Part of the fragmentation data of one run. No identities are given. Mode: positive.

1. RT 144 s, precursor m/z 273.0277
Mz = np.array([80.0242,80.0500,90.9008,92.0505,93.0518,95.0541,96.0461,108.0445,109.0426,109.0664,110.0602,111.0620,116.0280,119.0511,132.0861,137.0597,149.0587,150.0678,155.1180,155.9863,156.0112,157.0156,158.0163,159.0088,181.0996,187.0053,187.0462,193.1192,223.1336,227.0266,247.0900,252.8803,257.1001,271.0295])
y = np.array([5,5,5,27,10,6,5,100,8,6,7,4,7,4,5,9,3,5,5,4,28,6,7,6,4,4,4,6,5,4,4,5,4,4])

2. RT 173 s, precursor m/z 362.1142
Mz = np.array([85.0282,95.0492,125.0602,131.0504,137.0599,140.0464,142.0263,145.0605,151.0672,153.0552,155.0688,161.0616,163.0738,167.0724,171.0698,177.0889,181.0494,182.0519,189.0919,325.0948])
y = np.array([5,4,5,5,11,10,5,4,4,3,3,5,5,6,3,4,100,15,4,5])

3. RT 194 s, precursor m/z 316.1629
Mz = np.array([91.0575,93.0704,105.0699,107.0489,107.0868,108.0514,110.9777,117.0696,125.0819,133.0649,135.0840,149.0658,149.0985,153.0678,155.1064,161.0975,172.0842,176.1135,186.0997,189.0918,197.0579,197.1167,209.1209,223.0775,237.0941,238.1039])
y = np.array([3,4,30,100,7,8,3,3,3,39,3,3,4,3,3,3,4,4,3,3,3,3,3,3,7,5])

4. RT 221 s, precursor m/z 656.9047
Mz = np.array([89.0593,93.0686,95.0463,107.0474,111.0783,133.0849,137.0597,163.0740,165.0560,166.0536,172.0867,173.0965,177.1103,181.0490,181.1558,182.0504,183.0558,183.1016,199.0591,199.0938,204.0744,213.0924,235.1178,267.1547,277.0863,279.0721,280.1411,337.1640,343.1027,354.9820,358.0729,367.1161,384.0937,399.1985,415.1678,655.3946])
y = np.array([7,6,7,9,5,17,11,6,6,5,5,6,21,100,5,7,6,5,8,7,5,6,6,5,5,5,5,6,6,5,5,8,5,5,8,6])

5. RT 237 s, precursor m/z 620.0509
Mz = np.array([87.0419,89.0602,117.0924,130.0476,133.0854,134.0875,175.0966,177.1133,209.0771,218.1195,221.1373,247.9273,265.1600,267.9317,269.9330,283.1750,290.9233,291.9378,292.9241,329.9590,333.9445,351.9606,373.9637,393.2088,393.9704,394.9706,411.9823,413.9778,415.9657,416.9641,455.9885,475.9918,477.9870,540.0053,558.0149,617.3296])
y = np.array([13,24,10,7,71,14,9,20,9,10,29,12,13,10,11,17,10,8,10,10,9,12,18,9,26,7,8,18,19,10,24,13,31,100,21,9])

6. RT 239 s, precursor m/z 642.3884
Mz = np.array([89.0582,124.0817,131.0720,133.0854,149.0983,159.0941,160.0447,167.0708,173.0564,174.0699,175.0707,177.1121,181.0483,185.0658,185.0848,191.0709,199.0938,209.0832,221.1368,223.0948,239.1466,283.1790,284.1775,288.1469,310.1090,326.2148,337.1680,359.2193,387.1752,411.2289,417.1470,419.2393,438.2295,478.2113,481.2583,639.3915])
y = np.array([36,17,15,100,9,9,12,15,10,13,10,53,26,9,11,28,15,10,16,9,10,23,13,13,9,9,9,10,11,13,15,11,9,10,12,13])

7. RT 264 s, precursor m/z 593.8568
Mz = np.array([80.0533,87.0436,89.0586,102.0661,113.0579,115.0747,117.0897,124.0796,131.0709,133.0847,134.0877,144.0758,146.0935,168.1067,174.0739,175.0979,177.1107,178.1158,195.1197,221.1366,239.1465,243.1198,283.1729,284.1777,393.2078,437.2297,481.2569,551.2965,569.3139])
y = np.array([5,11,40,19,6,7,4,13,5,100,7,4,5,4,4,4,35,5,4,14,9,4,10,4,5,6,4,4,5])

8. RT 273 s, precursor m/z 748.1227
Mz = np.array([87.0437,89.0586,102.0669,117.0899,133.0853,134.0868,136.1148,146.0907,155.0981,159.1018,165.0492,167.0715,174.0884,177.1118,178.1165,183.2175,188.1017,219.1210,221.1388,262.1248,263.1380,265.1601,277.0883,283.1785,327.2013,331.1703,337.1685,349.1877,355.2298,357.1503,387.8732,405.1858,420.2268,613.3462,701.3927,731.2424])
y = np.array([34,48,10,23,100,16,10,12,10,11,13,18,10,64,14,10,17,13,28,11,12,17,11,33,11,12,10,10,12,12,13,11,11,10,10,10])

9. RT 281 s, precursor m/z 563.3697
Mz = np.array([97.0997,102.0686,109.0643,119.0841,123.0787,131.0833,133.0852,163.1080,177.0520,177.1109,184.0774,207.0352,221.1415,232.1228,233.0862,239.1394,241.1503,283.2073,297.1485,331.1829,349.1897,351.0198,371.1535,391.1958,397.2281,421.2556,423.2670,447.2751,449.2535,482.2630,503.2922,504.2951,505.3169,508.2975,561.3414,563.3724])
y = np.array([7,4,6,6,4,5,8,6,10,5,7,4,6,6,5,5,7,4,5,4,4,5,9,5,5,7,6,9,6,5,6,5,5,5,15,100])

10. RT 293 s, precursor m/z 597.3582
Mz = np.array([95.0522,95.0843,97.0998,107.0892,119.0842,125.1287,131.0833,161.1000,167.1101,187.0898,189.1246,199.0965,214.1122,219.0239,223.1724,227.1308,234.1388,261.1443,282.8007,301.1430,307.1570,323.0290,333.1988,335.2043,409.1872,409.3012,423.1994,437.2159,437.2687,439.2307,525.3140,537.3117,579.2805,595.3512,595.4846,597.3568])
y = np.array([8,8,7,7,8,8,12,8,13,8,9,8,9,8,12,11,8,12,8,8,9,8,10,8,15,13,13,9,8,9,10,12,8,17,8,100])

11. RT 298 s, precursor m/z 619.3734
Mz = np.array([95.0560,125.9948,139.0775,151.1106,169.1194,171.1000,185.1185,211.0923,213.1161,227.1297,228.1284,245.1368,271.1188,291.9406,295.1528,321.2024,331.9524,349.2421,351.9980,352.9514,373.9671,393.9129,393.9674,401.2085,411.9782,413.9742,415.2340,431.2555,455.9836,475.9933,477.9911,540.0056,558.0172,558.4027,617.3669,619.3819])
y = np.array([16,20,17,16,16,39,20,16,16,50,16,16,18,20,19,16,22,20,19,17,34,19,38,19,16,41,28,24,37,39,33,100,34,16,24,35])

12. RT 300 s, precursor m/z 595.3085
Mz = np.array([105.0709,111.0807,117.9243,143.0669,143.1122,149.0546,149.0942,167.1100,171.1657,183.0962,207.1010,209.0766,219.1151,221.1212,225.1101,227.1301,228.1310,235.1270,249.1111,265.1469,275.1239,277.1492,347.2094,351.2174,365.1543,407.2000,408.2072,409.2216,435.2037,436.2420,437.2532,474.2610,509.3431,593.2844,593.3310,595.3072])
y = np.array([10,10,9,10,10,9,12,16,9,11,13,35,10,9,9,13,16,9,9,10,9,12,9,13,9,27,11,31,10,9,10,9,9,16,26,100])

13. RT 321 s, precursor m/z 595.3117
Mz = np.array([95.0541,109.0705,125.0596,125.0955,149.0960,151.1137,167.1080,181.0833,187.1279,209.1179,211.0974,213.1132,217.1211,245.1412,275.1604,283.1498,311.1113,337.1076,338.1136,345.2235,349.1983,352.2556,353.1760,369.1880,369.2275,385.1874,385.2222,407.2010,408.2056,421.2239,423.1973,437.2166,513.3106,593.3173,593.3499,595.3080])
y = np.array([8,9,12,15,8,8,9,9,8,12,19,12,12,8,11,10,10,14,11,8,10,10,9,10,12,8,8,17,9,13,13,13,9,44,26,100])

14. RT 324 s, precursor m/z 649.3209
Mz = np.array([124.0395,125.0997,151.0746,151.1109,181.1222,185.0651,189.1119,195.0975,211.0940,227.1277,228.1321,229.1560,233.1191,239.1321,245.1375,283.2362,285.1935,313.1236,323.2222,337.1717,343.6602,347.1763,351.2289,395.2383,423.1935,451.2386,461.2186,465.2517,474.2570,475.2348,502.1644,565.3713,565.5323,647.3149,647.3963,649.3204])
y = np.array([8,15,9,16,9,8,14,8,15,26,9,8,8,8,9,8,8,9,8,10,8,10,9,8,21,8,18,9,10,17,9,9,8,8,17,100])

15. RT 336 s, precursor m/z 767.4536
Mz = np.array([91.0737,114.1021,123.0840,125.0960,153.0918,153.1376,177.0575,189.1074,195.1057,211.0922,215.1507,227.1259,228.1380,251.1162,255.0859,267.1233,278.2245,283.0201,294.1956,334.1281,334.2097,364.1809,373.1934,391.2061,405.2579,420.2431,431.2800,438.2222,453.2509,479.2136,511.3474,565.4326,579.3531,729.3922,765.4304,767.4484])
y = np.array([7,6,7,8,8,7,6,7,8,9,10,14,10,7,6,7,7,12,10,7,9,7,7,6,6,7,6,7,6,7,14,7,20,7,18,100])

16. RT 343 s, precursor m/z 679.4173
Mz = np.array([105.0750,109.1001,139.0781,155.0658,167.1084,175.1049,179.0791,184.0728,185.0970,185.1288,188.2272,191.1427,211.0926,221.1301,223.1321,227.1309,275.2065,281.1363,282.1913,326.1680,329.1860,351.2585,365.1671,381.1847,421.2247,455.3113,470.3528,473.2702,489.3026,491.3189,520.2899,641.3593,645.3547,677.3541,677.3952,679.4160])
y = np.array([5,9,4,4,4,7,4,7,6,5,5,5,5,4,9,9,5,6,5,5,4,5,4,4,8,5,6,5,8,10,5,5,5,14,18,100])

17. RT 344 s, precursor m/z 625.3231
Mz = np.array([81.0679,116.0696,121.1013,125.0953,135.0812,135.1147,141.0895,153.1228,181.0995,186.9635,193.1191,211.0936,227.1231,239.1372,282.2816,283.1522,381.1674,393.9731,395.9747,408.2508,413.9771,435.2338,437.2086,439.2630,455.9833,475.9935,477.9897,540.0045,540.9998,558.0189,591.3756,622.0295,622.3658,623.0275,623.3489,625.3191])
y = np.array([5,3,5,4,4,3,3,3,4,4,5,5,6,4,4,3,4,7,7,4,3,4,5,4,4,5,4,18,9,9,3,100,4,39,8,12])

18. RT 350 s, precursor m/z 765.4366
Mz = np.array([109.0659,133.1058,137.1367,140.1238,165.0918,179.0632,211.0923,211.1473,227.1291,229.1348,233.2255,243.1709,245.1435,249.1478,333.2011,357.2295,367.2144,378.1922,386.2043,397.2322,399.2382,400.2345,401.2311,437.2101,438.2168,491.2419,557.2844,577.3288,579.3341,595.3342,623.2875,713.6010,731.3342,762.4282,763.4344,765.4393])
y = np.array([15,12,8,7,9,7,11,7,12,8,7,7,7,7,13,7,7,10,7,8,8,11,10,13,7,7,8,7,7,8,7,7,7,9,21,100])

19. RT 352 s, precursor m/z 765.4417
Mz = np.array([93.0725,99.0403,99.0820,111.0889,113.0982,163.1106,165.0903,171.0992,181.1211,211.0982,227.1265,228.1295,245.1335,277.2178,283.0118,283.1860,305.1269,307.1897,351.2191,382.2346,397.2263,399.2365,437.2182,448.7323,458.3125,465.2579,539.3578,577.3340,578.3451,579.3051,597.3373,609.3353,730.3762,749.4022,763.4233,765.4368])
y = np.array([8,12,8,9,9,10,10,10,8,11,34,10,11,8,8,8,9,8,22,9,9,16,16,8,8,8,9,14,17,9,8,9,10,12,33,100])

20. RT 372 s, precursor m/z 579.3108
Mz = np.array([95.0482,99.0422,105.0679,107.0047,107.0830,133.0857,144.0741,144.0950,151.0755,159.1167,191.1054,209.0752,227.1328,235.2033,238.0737,245.1498,263.1187,277.1194,278.1414,301.1409,317.2121,324.2001,337.1091,361.2353,365.2038,371.2428,391.2144,392.1968,393.2272,400.2280,435.2026,435.2759,507.2812,576.3247,577.3364,579.3123])
y = np.array([15,13,9,10,10,24,10,10,10,13,10,25,17,9,9,11,10,9,8,14,11,10,10,13,12,13,17,11,11,9,18,12,11,11,43,100])

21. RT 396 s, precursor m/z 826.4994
Mz = np.array([89.0595,93.0724,109.1003,115.0784,117.0891,124.0793,129.0867,133.0860,166.0891,177.1132,181.0941,184.0999,190.1226,191.1399,232.1287,239.2366,283.1740,283.2621,284.2653,309.2240,311.2975,343.0805,377.2225,384.2497,395.2339,401.2565,409.1920,419.2239,437.2159,459.2649,471.3034,521.3546,559.5380,764.2675,780.4500,807.5071])
y = np.array([17,6,8,7,11,7,6,27,6,23,6,7,6,7,13,13,7,100,27,8,7,8,6,7,7,6,10,8,8,8,6,9,8,8,7,6])

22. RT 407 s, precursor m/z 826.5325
Mz = np.array([89.0561,95.0810,119.0845,125.0940,133.0865,138.0642,176.1097,177.1143,184.0747,187.0954,205.1229,221.1455,227.1288,228.1293,239.2370,245.1158,251.1544,265.2484,283.1735,283.2626,284.2681,311.2908,337.2998,367.2432,387.2346,427.2888,503.3078,507.2785,617.2719,745.4203,747.3953,758.4332,759.0147,769.6847,813.9670,823.5577])
y = np.array([8,8,10,11,25,8,8,19,32,8,9,11,8,9,8,9,8,8,15,100,12,23,8,11,9,8,9,8,11,9,8,11,9,8,8,13])

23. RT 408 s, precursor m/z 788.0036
Mz = np.array([87.0430,89.0586,113.0624,117.0938,131.0704,133.0861,177.1118,184.0733,221.1351,239.1477,243.1220,283.1735,283.2625,284.2674,292.1943,327.2033,333.1893,421.2500,657.3600,773.5511])
y = np.array([5,7,4,3,3,30,16,3,6,4,4,4,100,20,3,4,6,3,4,3])

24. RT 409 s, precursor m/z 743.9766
Mz = np.array([89.0599,117.0910,133.0857,177.1119,188.1032,221.1399,283.1748,283.2629,284.2657,285.2688,311.2919,333.1878])
y = np.array([6,3,25,17,4,5,4,100,21,6,8,3])

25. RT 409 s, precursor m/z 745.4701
Mz = np.array([89.0600,117.0910,133.0858,134.0889,144.0762,177.1111,221.1374,227.1271,283.1745,283.2627,284.2665,285.2707,311.2924,333.1884,377.2159,393.2105])
y = np.array([11,4,26,3,3,16,6,4,3,100,17,6,6,3,4,4])

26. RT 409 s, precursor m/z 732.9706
Mz = np.array([89.0599,133.0862,177.1122,188.1022,221.1371,283.1754,283.2634,284.2663,311.2930,327.1996,377.2144])
y = np.array([8,22,16,3,4,6,100,25,8,3,3])

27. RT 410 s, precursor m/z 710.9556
Mz = np.array([89.0589,102.0686,133.0857,177.1115,221.1380,283.1728,283.2627,284.2651,311.2933,377.2124,707.4904,708.4971])
y = np.array([6,4,18,14,3,4,100,23,8,3,3,3])

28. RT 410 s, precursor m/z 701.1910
Mz = np.array([89.0596,133.0856,166.0891,177.1119,221.1379,283.1746,283.2624,284.2662,285.2689,311.2940,312.2951,333.1846,377.2125])
y = np.array([8,19,3,13,3,4,100,28,5,12,3,4,4])

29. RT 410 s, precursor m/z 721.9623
Mz = np.array([89.0599,133.0861,175.0965,177.1123,178.1165,188.1049,221.1363,283.1733,283.2626,284.2651,285.2692,311.2920,377.2133])
y = np.array([7,13,4,10,3,4,6,5,100,22,4,10,4])

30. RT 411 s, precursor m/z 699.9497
Mz = np.array([87.0440,89.0595,133.0859,146.0933,177.1114,221.1392,265.2514,283.1749,283.2623,284.2655,311.2928,377.2150,421.2404])
y = np.array([4,9,19,3,19,5,4,4,100,25,11,3,4])

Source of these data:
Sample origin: Homo sapiens
Mass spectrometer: maXis
Preparation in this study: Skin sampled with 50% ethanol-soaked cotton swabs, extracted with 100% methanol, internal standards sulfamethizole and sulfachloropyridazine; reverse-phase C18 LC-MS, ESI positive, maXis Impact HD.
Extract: methanol 100%
Clinical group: transplant recipients, chronic illness
Time: lab visit
Treatment: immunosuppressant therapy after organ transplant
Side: Right
Material: face skin swab
Method: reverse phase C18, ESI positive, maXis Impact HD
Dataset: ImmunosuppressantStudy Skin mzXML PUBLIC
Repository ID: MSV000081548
